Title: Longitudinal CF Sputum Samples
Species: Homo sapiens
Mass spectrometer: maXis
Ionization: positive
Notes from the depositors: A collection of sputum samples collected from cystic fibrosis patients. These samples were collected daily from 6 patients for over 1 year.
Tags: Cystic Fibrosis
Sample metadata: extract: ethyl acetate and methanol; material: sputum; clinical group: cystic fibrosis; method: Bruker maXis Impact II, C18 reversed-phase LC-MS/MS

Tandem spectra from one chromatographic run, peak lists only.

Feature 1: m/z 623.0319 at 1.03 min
strong (>30%): 475.989 477.988 540.006 623.035
medium (5-30%): 287.940 289.943 331.956 333.951 351.960 393.971 413.979 415.975 455.983 541.013 558.017

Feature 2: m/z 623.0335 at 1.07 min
strong (>30%): 477.992 540.002 558.018 623.034
medium (5-30%): 269.934 289.939 290.930 331.955 351.964 353.963 393.975 395.971 413.976 415.970 455.985 475.997 478.986 541.020

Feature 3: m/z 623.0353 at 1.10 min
strong (>30%): 393.973 477.990 540.004 558.014 623.042
medium (5-30%): 289.942 309.955 331.952 353.956 395.961 413.986 415.974 455.989 475.998 478.997 541.003

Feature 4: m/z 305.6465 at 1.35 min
strong (>30%): 84.040 110.068 221.104
medium (5-30%): 70.061 72.075 86.092 102.054 111.071 156.072 166.060 176.079 194.092 215.137 222.107 239.112 249.099 250.083 267.110

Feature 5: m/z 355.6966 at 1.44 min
strong (>30%): 110.067 129.099
medium (5-30%): 70.058 84.040 84.077 86.093 102.052 112.084 116.067 120.078 130.063 130.104 147.110 181.092 207.114 215.136 239.113 240.135

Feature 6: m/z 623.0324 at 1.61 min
strong (>30%): 477.989 540.010 558.022 623.036
medium (5-30%): 105.980 269.935 289.939 331.963 351.957 353.962 393.974 413.975 415.963 416.949 455.991 457.985 475.995 541.010

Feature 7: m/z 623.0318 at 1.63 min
strong (>30%): 477.991 540.006 558.015 623.033
medium (5-30%): 289.942 290.928 291.938 331.956 393.975 411.985 413.976 414.965 415.973 455.993 456.996 475.997 541.007

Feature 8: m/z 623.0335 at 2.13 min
strong (>30%): 477.993 540.006 623.030
medium (5-30%): 125.989 269.937 289.945 290.923 329.955 331.954 351.969 393.973 413.974 415.977 455.987 475.991 541.015 558.011 559.017

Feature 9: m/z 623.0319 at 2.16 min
strong (>30%): 477.984 540.008 558.015 623.033
medium (5-30%): 289.945 291.940 331.951 351.960 391.980 393.971 411.981 413.981 415.974 455.984 457.981 475.997 494.005 541.008

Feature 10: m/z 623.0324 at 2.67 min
strong (>30%): 477.992 540.004 558.016 623.036
medium (5-30%): 269.939 331.955 393.970 413.975 415.974 455.990 475.995 541.006

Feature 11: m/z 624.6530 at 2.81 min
strong (>30%): 622.030
medium (5-30%): 393.971 540.008 558.014 623.032
weak (<5%): 70.061 102.053 129.100 136.061 157.093 331.952 395.972 413.975 415.975 455.989 475.992 477.989 559.027

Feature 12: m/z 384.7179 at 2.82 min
strong (>30%): 70.060 102.051 129.099 147.109 155.080 173.090 183.148 244.166
medium (5-30%): 84.040 84.077 110.066 136.071 211.142 245.168 313.195 325.186 341.187 358.217

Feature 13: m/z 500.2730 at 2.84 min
strong (>30%): 84.076 129.099 197.127 222.123 240.134 243.133 369.178 500.274
medium (5-30%): 84.040 86.091 102.052 132.100 187.070 195.117 244.096 286.138 351.165 370.183

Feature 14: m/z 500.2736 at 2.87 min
strong (>30%): 129.099 187.072
medium (5-30%): 84.038 84.076 110.067 129.065 132.100 159.074 189.122 197.131 222.123 240.134 243.134 244.097 286.139 351.169 369.179 500.276

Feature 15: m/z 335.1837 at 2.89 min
strong (>30%): 124.084 281.125
medium (5-30%): 72.076 74.055 84.077 86.091 102.050 110.069 120.063 129.099 209.102 235.121 237.100 253.135 263.115 264.101 282.127 320.137

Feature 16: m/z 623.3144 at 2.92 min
strong (>30%): 244.128 455.987 477.990 540.008 558.017
medium (5-30%): 110.070 127.081 147.074 155.079 233.075 289.942 291.935 371.956 393.970 413.979 415.976 475.964 476.002

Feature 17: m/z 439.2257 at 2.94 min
strong (>30%): 70.060 72.076 110.068 215.137 227.102
medium (5-30%): 84.076 111.068 143.115 171.111 199.107 221.102 239.115 267.110 354.174 356.147 378.141 396.155 424.146

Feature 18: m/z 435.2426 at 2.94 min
strong (>30%): 70.061 102.050 110.068 140.070 203.102 211.144 231.098 244.166 325.188
medium (5-30%): 84.039 84.075 129.101 143.116 169.094 183.148 185.091 215.139 358.210

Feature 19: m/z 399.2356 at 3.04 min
strong (>30%): 286.152 399.236
medium (5-30%): 84.040 86.092 110.068 112.085 113.067 115.083 129.100 132.099 159.074 197.127 198.130 209.091 240.143 251.116 271.173 287.155

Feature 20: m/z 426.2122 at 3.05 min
strong (>30%): 129.099 136.074 147.110 217.082 237.125 244.165
medium (5-30%): 70.059 84.040 84.076 86.092 102.051 110.068 120.077 181.058 199.071 245.078 245.164 265.117

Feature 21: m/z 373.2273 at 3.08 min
strong (>30%): 84.076 86.093 129.099 201.124
medium (5-30%): 84.040 88.035 110.067 130.102 141.102 156.099 184.096 202.126 240.134 243.168 258.146 260.196 275.168 286.140

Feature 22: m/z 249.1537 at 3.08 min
strong (>30%): 84.076 129.100
medium (5-30%): 69.062 85.035 86.092 96.076 110.020 113.104 130.106 132.097 139.086 141.101 156.098 201.122 240.134 241.117 241.139 243.169

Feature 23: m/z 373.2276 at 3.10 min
strong (>30%): 84.076 86.092 129.099 201.123
medium (5-30%): 88.034 110.067 132.100 141.099 156.100 195.110 240.133 241.134 243.167 252.167 258.143 260.198 371.227
weak (<5%): 130.104

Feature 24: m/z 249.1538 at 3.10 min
strong (>30%): 84.076 129.099
medium (5-30%): 84.042 85.037 86.092 88.034 98.021 110.021 113.104 130.103 132.097 139.083 141.098 156.100 223.106 240.135 241.122
weak (<5%): 197.161

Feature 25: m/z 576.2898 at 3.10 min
strong (>30%): 110.068 348.169
medium (5-30%): 70.059 84.076 86.091 129.099 130.084 147.110 213.089 229.155 234.142 314.137 320.170 321.176 349.165 371.156 456.248 576.293

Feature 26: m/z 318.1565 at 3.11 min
strong (>30%): 84.076 120.077 129.100
medium (5-30%): 84.040 101.104 102.053 110.063 116.067 136.040 136.074 139.048 157.060 159.110 172.059 181.063 201.111 217.081 244.164

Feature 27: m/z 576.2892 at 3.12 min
strong (>30%): 70.060 110.068 348.168
medium (5-30%): 84.075 86.092 129.098 130.082 147.110 213.087 216.139 229.155 234.145 320.173 321.178 371.157 456.248 560.247 576.286

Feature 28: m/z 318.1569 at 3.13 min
strong (>30%): 84.076 129.099
medium (5-30%): 84.045 86.093 88.034 102.049 111.054 116.067 120.078 130.103 136.040 136.073 171.073 181.064 201.115 240.137 244.156 311.102

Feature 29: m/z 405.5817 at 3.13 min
strong (>30%): 84.077 129.100
medium (5-30%): 70.060 84.041 86.092 101.103 110.069 112.084 120.078 130.104 136.075 145.095 195.115 197.165 223.112 240.132 258.150 269.124

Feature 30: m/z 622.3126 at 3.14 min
strong (>30%): 129.100 203.100 231.096 477.993 540.009
medium (5-30%): 70.060 84.078 86.091 187.108 204.104 213.082 297.165 393.968 415.982 455.992 475.991 541.010 558.025

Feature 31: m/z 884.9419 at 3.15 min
strong (>30%): 244.130
medium (5-30%): 70.060 126.053 129.098 147.075 245.134 266.115 283.142 331.164 335.150 363.136 380.228 387.170 484.225 491.205 676.283 677.292 773.333

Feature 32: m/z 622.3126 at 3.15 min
strong (>30%): 203.102 475.994 540.008
medium (5-30%): 70.061 102.051 120.077 129.099 201.122 204.104 231.097 240.135 393.976 415.978 455.988 477.993 541.000 558.016 559.023

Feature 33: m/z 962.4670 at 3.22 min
strong (>30%): 203.103
medium (5-30%): 106.045 155.078 204.105 216.096 229.120 244.126 313.152 326.149 463.225 528.247 586.250 643.305 689.330 787.899 828.383 860.912 962.460

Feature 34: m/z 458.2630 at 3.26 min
strong (>30%): 215.138
medium (5-30%): 70.060 72.076 84.076 86.093 110.065 116.068 129.096 132.098 167.084 169.133 195.073 199.108 216.141 217.147 230.073 272.162 291.144

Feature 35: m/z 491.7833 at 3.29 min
strong (>30%): 70.060 86.092 183.148 203.102 231.097 244.166 325.186
medium (5-30%): 84.077 102.050 129.099 142.121 169.096 187.143 197.125 211.144 215.142 291.147 313.186

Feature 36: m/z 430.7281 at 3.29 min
strong (>30%): 201.122
medium (5-30%): 70.061 86.091 115.084 120.076 129.100 141.098 156.102 183.110 197.101 202.128 229.118 257.171 268.139 285.167 312.126 383.167 400.196

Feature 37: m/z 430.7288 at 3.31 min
strong (>30%): 86.092 201.123
medium (5-30%): 70.060 88.036 110.068 112.081 120.077 129.098 141.102 156.099 183.110 229.118 255.112 268.138 312.129 328.210 383.171 400.195

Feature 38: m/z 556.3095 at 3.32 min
strong (>30%): 214.118 230.113
medium (5-30%): 70.060 72.075 84.075 86.092 110.076 129.100 133.057 136.074 186.121 203.122 211.145 212.103 213.086 215.137 231.114 279.132

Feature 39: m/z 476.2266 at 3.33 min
strong (>30%): 86.092 201.123
medium (5-30%): 84.041 84.077 102.052 120.077 129.100 130.084 141.065 141.100 147.110 156.100 159.075 184.095 187.072 202.128 217.082 294.183

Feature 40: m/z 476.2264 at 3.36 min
strong (>30%): 86.092 201.123
medium (5-30%): 84.039 84.077 88.035 102.051 110.067 120.079 129.099 141.099 156.099 183.111 187.071 199.073 217.083 227.070 245.078 294.181

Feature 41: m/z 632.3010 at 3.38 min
strong (>30%): 70.060 172.060 203.102 266.113 335.172
medium (5-30%): 84.040 86.092 101.066 102.052 129.097 204.105 241.081 259.093 301.102 363.168 364.169 448.255 476.251

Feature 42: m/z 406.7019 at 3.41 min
strong (>30%): 86.092 110.068 215.137 235.117
medium (5-30%): 70.061 84.039 84.077 102.048 120.079 136.074 166.061 173.090 197.128 207.125 251.103 273.134 301.135 398.185

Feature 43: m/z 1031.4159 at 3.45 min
strong (>30%): 234.109 245.078 360.104 455.180 584.223 699.246
medium (5-30%): 147.073 217.083 340.149 342.093 358.164 409.168 456.182 585.223 681.234 700.255 798.318 799.315

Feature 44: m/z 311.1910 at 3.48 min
strong (>30%): 86.092 110.068 157.133 209.104 235.119
medium (5-30%): 70.058 87.098 93.042 111.066 136.081 162.098 166.059 181.109 207.123 208.128 219.087 236.124 306.153

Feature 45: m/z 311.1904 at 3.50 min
strong (>30%): 86.092 110.067 235.117
medium (5-30%): 70.059 111.069 120.077 157.131 162.100 166.059 181.107 207.124 209.102 219.088 236.126 306.157
weak (<5%): 87.095 136.071 210.112

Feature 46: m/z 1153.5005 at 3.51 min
strong (>30%): 1153.499
medium (5-30%): 294.145 432.138 644.287 648.210 731.319 739.293 776.266 842.350 854.319 860.368 861.362 941.356 942.357 988.416 989.419 1135.478 1136.488

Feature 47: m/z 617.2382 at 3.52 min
strong (>30%): 72.076 86.092 120.078 166.084 185.162
medium (5-30%): 70.060 84.039 102.051 129.099 185.092 186.165 213.161 263.136 277.118 286.106 314.098 428.139 540.001

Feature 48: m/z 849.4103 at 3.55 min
strong (>30%): 348.168 502.253 849.410
medium (5-30%): 110.069 213.086 290.174 314.134 320.174 371.156 484.240 503.256 560.247 639.310 643.279 661.299 718.314 808.012 831.397

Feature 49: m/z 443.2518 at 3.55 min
strong (>30%): 229.154
medium (5-30%): 70.061 72.076 84.076 86.092 110.069 120.078 127.083 129.101 136.075 142.083 169.095 187.106 187.141 188.110 201.124 226.156 230.154

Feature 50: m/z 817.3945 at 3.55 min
strong (>30%): 227.102 284.124 403.183
medium (5-30%): 72.076 199.106 201.122 203.068 228.108 274.141 285.129 298.142 302.135 314.132 385.174 401.202 404.185 415.220
weak (<5%): 256.129

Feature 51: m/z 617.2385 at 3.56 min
strong (>30%): 70.059 86.092 110.068 120.077 129.099 155.082 166.084 171.112 199.104 212.141 229.121 455.990 475.993 540.014 558.009

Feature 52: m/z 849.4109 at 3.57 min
strong (>30%): 110.068 348.168 502.253 849.411
medium (5-30%): 70.063 213.087 314.136 320.171 349.170 371.156 484.246 503.257 560.249 561.244 639.306 661.294 736.326 831.397

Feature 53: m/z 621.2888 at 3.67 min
strong (>30%): 129.101 217.081 245.079 477.988 540.007 558.016
medium (5-30%): 70.061 84.076 86.092 102.049 110.066 136.067 201.123 226.155 286.141 455.986 475.995 541.014

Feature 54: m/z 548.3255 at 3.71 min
strong (>30%): 86.092 199.180 203.102 244.167 325.186
medium (5-30%): 70.059 129.099 136.073 147.110 169.097 183.148 211.144 227.176 231.098 302.133 313.188 358.207 396.223

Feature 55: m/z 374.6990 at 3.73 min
strong (>30%): 70.060 84.076 102.052 120.078 129.100 229.154
medium (5-30%): 84.040 86.091 88.034 136.038 157.059 181.059 199.070 217.081 226.154 231.114 311.105 357.250

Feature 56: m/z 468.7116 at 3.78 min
strong (>30%): 129.099 159.090 170.058
medium (5-30%): 84.077 86.093 104.049 110.068 120.078 130.063 132.079 142.063 160.091 171.064 190.068 231.060 240.135 243.172 260.197

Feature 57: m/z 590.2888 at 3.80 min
strong (>30%): 136.073 182.080 239.111 322.153 340.162
medium (5-30%): 84.040 86.092 102.051 110.068 165.053 183.148 193.097 240.115 296.135 341.164 348.170 421.222 439.234

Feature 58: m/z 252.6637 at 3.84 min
strong (>30%): 108.041 156.009
medium (5-30%): 92.045 93.054 99.050 109.044 120.079 146.067 147.076 160.084 188.082
weak (<5%): 110.061 157.009

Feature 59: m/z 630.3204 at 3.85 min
strong (>30%): 136.073
medium (5-30%): 70.060 72.076 84.039 86.093 129.100 137.078 187.105 217.081 226.152 245.075 265.119 281.153 283.142 286.139 288.085 328.115 584.282

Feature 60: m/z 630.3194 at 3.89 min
strong (>30%): 86.092 287.174 297.156 315.167 400.256
medium (5-30%): 129.097 136.074 173.126 199.180 201.126 202.082 203.134 228.132 298.160 316.173 382.244 410.242 428.251
